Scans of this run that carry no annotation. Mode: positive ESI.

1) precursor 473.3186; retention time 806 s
103.043 / 242,
110.103 / 135,
150.012 / 318,
200.061 / 529,
202.058 / 261,
204.059 / 171,
208.878 / 160,
217.068 / 154,
309.079 / 137,
473.319 / 999

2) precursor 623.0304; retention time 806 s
234.176 / 220,
310.012 / 256,
415.966 / 350,
475.999 / 376,
477.993 / 286,
495.996 / 266,
530.515 / 243,
540.003 / 709,
558.017 / 296,
623.030 / 999

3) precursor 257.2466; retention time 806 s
105.034 / 125,
130.069 / 129,
142.071 / 105,
146.059 / 161,
158.897 / 117,
167.881 / 117,
175.062 / 999,
176.073 / 143,
188.072 / 213,
242.136 / 121

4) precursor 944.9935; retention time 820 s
378.015 / 325,
467.337 / 203,
469.789 / 183,
505.167 / 210,
631.389 / 179,
660.043 / 162,
738.184 / 186,
810.947 / 156,
943.241 / 166,
944.983 / 999

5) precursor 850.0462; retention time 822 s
239.936 / 118,
323.033 / 153,
441.157 / 155,
488.112 / 114,
637.578 / 132,
647.945 / 144,
758.927 / 126,
808.000 / 999,
808.990 / 142,
850.050 / 232

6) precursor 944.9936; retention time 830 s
277.220 / 382,
304.015 / 453,
324.177 / 500,
539.896 / 694,
542.842 / 437,
686.804 / 476,
705.992 / 445,
766.778 / 406,
922.006 / 429,
944.992 / 999

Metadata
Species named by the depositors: Homo sapiens
Instrument: maXis
Preparation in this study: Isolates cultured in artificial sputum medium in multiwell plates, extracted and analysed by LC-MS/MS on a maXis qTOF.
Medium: artificial sputum medium
Material: culture
Dataset: CF Strains ASM Media
Keywords: Cystic Fibrosis, isolates, pathogen
MassIVE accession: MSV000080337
